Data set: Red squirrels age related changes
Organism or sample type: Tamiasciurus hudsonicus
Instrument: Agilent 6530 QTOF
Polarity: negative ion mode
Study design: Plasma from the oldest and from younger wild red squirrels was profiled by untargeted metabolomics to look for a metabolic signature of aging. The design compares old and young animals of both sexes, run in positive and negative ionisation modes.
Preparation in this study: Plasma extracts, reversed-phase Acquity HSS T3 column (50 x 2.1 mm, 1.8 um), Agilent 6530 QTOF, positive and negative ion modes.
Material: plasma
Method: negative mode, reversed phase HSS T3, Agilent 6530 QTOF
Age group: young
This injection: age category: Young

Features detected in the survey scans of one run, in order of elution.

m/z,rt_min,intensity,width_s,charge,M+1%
480.219,23.08,5.4e3,3,1,42
455.197,23.08,4.8e3,3,-,-
445.178,23.08,2.8e3,3,-,-
436.192,23.08,2.5e3,3,-,-
343.242,23.08,2.5e3,4,1,25
447.165,23.08,2.2e3,3,-,-
470.189,23.08,1.5e3,3,-,-
575.468,23.08,1.5e3,7,1,41
494.197,23.08,1.4e3,4,-,-
365.225,23.08,1.3e3,3,-,-
384.934,23.08,1.2e3,15,-,-
832.536,23.09,6.4e3,5,1,52
499.375,23.09,2.7e3,4,-,-
595.334,23.10,2.8e3,4,-,-
900.543,23.10,1.6e3,9,1,62
822.510,23.10,1.3e3,6,1,66
492.354,23.11,2.4e3,2,-,-
182.899,23.11,1.5e3,12,-,-
159.948,23.11,1.2e3,13,-,-
403.163,23.11,1.2e3,11,-,-
192.928,23.12,3.1e3,13,-,-
493.355,23.12,1.3e3,8,-,-
435.161,23.12,1.2e3,3,-,-
217.952,23.13,7.9e3,12,1,22
443.199,23.13,2.4e3,2,-,-
860.558,23.13,2.3e3,10,-,-
433.170,23.13,1.9e3,3,-,-
489.220,23.13,1.7e3,6,-,-
956.973,23.13,1.3e3,68,-,-
468.219,23.14,3.6e3,3,1,32
610.408,23.14,3.1e3,4,1,45
363.252,23.14,1.8e3,3,-,-
607.394,23.14,1.3e3,2,-,-
599.347,23.14,1.2e3,4,-,-
610.411,23.14,3.5e3,5,1,40
146.924,23.14,3.0e3,14,1,20
858.547,23.15,4.3e3,6,1,72
953.537,23.15,2.5e3,75,-,-
231.931,23.15,1.9e3,13,-,-
138.896,23.15,1.6e3,11,-,-
857.527,23.15,1.6e3,14,-,-
238.932,23.16,1.3e3,36,-,-
173.926,23.17,4.0e3,9,-,-
173.957,23.17,2.4e3,6,-,-
121.905,23.17,1.3e3,9,-,-
129.937,23.18,3.3e3,9,-,-
165.897,23.18,1.4e3,7,-,-
494.362,23.19,1.7e3,3,-,-
163.898,23.19,4.5e3,8,-,-
119.908,23.19,3.5e3,11,-,-
165.894,23.19,1.9e3,10,-,-
333.280,23.20,4.6e3,4,1,30
499.380,23.20,4.4e3,6,1,32
587.432,23.20,2.5e3,3,1,48
132.869,23.20,2.3e3,16,-,-
115.955,23.20,1.4e3,7,-,-
501.394,23.20,1.3e3,5,-,-
573.452,23.20,1.2e3,6,-,-
99.926,23.20,1.2e3,67,-,-
587.201,23.21,2.3e3,8,-,-
878.571,23.21,1.3e3,5,-,-
470.198,23.22,4.6e3,6,1,50
601.206,23.22,3.0e3,6,1,53
680.494,23.22,2.1e3,5,1,62
825.469,23.22,1.6e3,3,-,-
446.189,23.23,6.6e3,5,1,34
708.464,23.23,5.3e3,4,1,63
932.751,23.23,4.9e3,3,1,69
423.219,23.23,4.0e3,6,-,-
447.189,23.23,2.8e3,4,-,-
684.459,23.23,2.8e3,4,1,47
411.202,23.23,2.3e3,5,-,-
477.197,23.23,2.3e3,4,1,24
762.479,23.23,1.6e3,4,-,-
740.521,23.23,1.5e3,26,1,56
727.470,23.23,1.4e3,3,1,51
815.445,23.23,1.3e3,4,-,-
754.463,23.23,1.3e3,3,-,-
446.191,23.24,7.1e3,6,1,32
907.727,23.24,4.8e3,3,1,67
666.454,23.24,4.7e3,3,1,55
409.209,23.24,4.2e3,4,-,-
411.138,23.24,4.2e3,6,-,-
659.438,23.24,4.0e3,4,1,37
460.171,23.24,4.0e3,4,1,39
725.492,23.24,3.9e3,3,1,42
895.769,23.24,3.7e3,3,1,58
440.157,23.24,2.9e3,3,-,-
398.215,23.24,2.6e3,4,-,-
963.756,23.24,2.5e3,3,1,63
409.137,23.24,2.5e3,5,-,-
567.535,23.24,2.4e3,3,-,-
647.475,23.24,2.2e3,3,-,-
441.253,23.24,2.2e3,3,-,-
715.465,23.24,2.1e3,3,1,36
399.194,23.24,2.0e3,2,-,-
957.735,23.24,2.0e3,3,-,-
381.193,23.24,1.8e3,3,-,-
780.530,23.24,1.8e3,29,1,51
437.195,23.24,1.8e3,5,1,43
